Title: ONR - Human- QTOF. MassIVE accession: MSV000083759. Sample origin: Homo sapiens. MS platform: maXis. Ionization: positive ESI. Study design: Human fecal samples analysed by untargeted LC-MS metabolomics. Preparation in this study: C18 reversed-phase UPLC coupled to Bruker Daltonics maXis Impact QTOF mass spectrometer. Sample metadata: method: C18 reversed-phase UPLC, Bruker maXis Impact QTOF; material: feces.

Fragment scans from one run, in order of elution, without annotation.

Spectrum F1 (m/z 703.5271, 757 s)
<pre>
• 99.0820/10
• 117.0933/22
• 123.0396/10
• 226.9515/14
• 389.2547/11
• 409.2667/10
• 419.2507/37
• 420.2504/16
• 438.2892/17
• 438.7883/9
• 467.3051/10
• 468.3066/10
• 505.3422/16
• 563.3784/10
• 621.4111/13
• 679.4707/12
• 700.2077/16
• 700.4668/24
• 700.7079/15
• 701.3410/9
• 701.4800/24
• 703.5235/100
</pre>

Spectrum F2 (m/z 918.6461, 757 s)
<pre>
• 706.8246/4
• 918.6473/100
</pre>

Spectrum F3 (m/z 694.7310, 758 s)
<pre>
• 107.9690/3
• 123.0417/4
• 132.9892/3
• 179.0655/2
• 193.0864/2
• 221.1160/2
• 253.1032/4
• 337.1650/2
• 351.2270/2
• 380.2436/2
• 409.2633/5
• 438.2882/3
• 447.2916/3
• 691.4408/5
• 692.3941/2
• 694.7298/100
</pre>

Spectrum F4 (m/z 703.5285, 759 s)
<pre>
• 123.0411/10
• 237.1083/11
• 267.1196/12
• 323.1488/8
• 379.2325/8
• 407.2127/8
• 409.2593/9
• 419.2530/30
• 420.2618/11
• 438.2857/11
• 447.2964/12
• 525.8596/12
• 699.9612/11
• 700.2095/14
• 700.4756/13
• 700.7163/15
• 700.9708/8
• 701.1338/8
• 701.4385/8
• 701.5817/11
• 703.5266/100
</pre>

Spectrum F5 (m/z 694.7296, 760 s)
<pre>
• 90.9759/4
• 117.0922/4
• 175.1320/2
• 191.0683/3
• 209.0777/2
• 223.0901/2
• 237.1108/3
• 295.1476/3
• 351.2222/2
• 409.2692/3
• 429.2854/3
• 438.2878/2
• 447.2895/2
• 467.3093/2
• 495.3133/3
• 505.3349/2
• 525.3493/2
• 554.8724/3
• 610.4966/2
• 678.4465/2
• 691.0502/3
• 694.7290/100
</pre>

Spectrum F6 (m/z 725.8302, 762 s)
<pre>
• 685.4401/47
• 686.4425/13
• 687.4410/7
• 706.1525/11
• 706.4788/20
• 706.8188/5
• 707.1584/5
• 709.4927/4
• 722.7196/4
• 722.9971/3
• 725.8315/100
</pre>

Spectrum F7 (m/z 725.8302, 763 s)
<pre>
• 123.0434/3
• 158.9646/3
• 267.1113/2
• 323.1450/3
• 495.2632/2
• 603.5532/2
• 685.4389/21
• 686.4378/9
• 687.4371/3
• 706.1503/10
• 706.4818/12
• 706.8197/5
• 723.3455/2
• 725.8300/100
</pre>

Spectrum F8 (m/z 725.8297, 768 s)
<pre>
• 179.0686/1
• 181.0808/1
• 217.1033/1
• 223.0914/1
• 237.1080/1
• 279.1564/1
• 438.2852/1
• 685.4370/10
• 686.4357/2
• 706.0078/1
• 706.1445/2
• 706.4820/2
• 707.4857/1
• 723.4586/1
• 725.8308/100
</pre>

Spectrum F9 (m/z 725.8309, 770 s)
<pre>
• 121.0627/1
• 147.0042/1
• 197.0777/1
• 226.9497/1
• 329.1555/1
• 369.1910/1
• 409.7689/1
• 438.2982/2
• 449.2882/1
• 685.4366/9
• 686.4385/3
• 687.4436/1
• 709.5031/1
• 722.2190/1
• 722.5180/1
• 723.4962/1
• 725.8293/100
</pre>

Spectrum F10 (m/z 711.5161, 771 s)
<pre>
• 90.9782/7
• 195.1010/4
• 336.1830/5
• 337.1643/4
• 431.2763/4
• 437.2159/4
• 643.3917/5
• 643.5253/100
• 644.5339/37
• 645.5425/6
• 694.4705/8
• 694.7169/5
• 694.9816/11
• 695.4828/8
• 695.7228/6
• 708.9893/23
• 709.2376/20
• 709.3506/4
• 709.4939/27
• 709.6901/5
• 709.7498/8
• 709.9930/13
</pre>

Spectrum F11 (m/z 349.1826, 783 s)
<pre>
• 209.0815/4
• 233.0765/5
• 293.1332/7
• 347.1733/11
• 349.1840/100
</pre>

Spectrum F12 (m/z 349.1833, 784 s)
<pre>
• 209.0805/3
• 245.1132/3
• 249.1466/4
• 291.1564/5
• 293.1442/5
• 347.1670/12
• 349.1821/100
</pre>
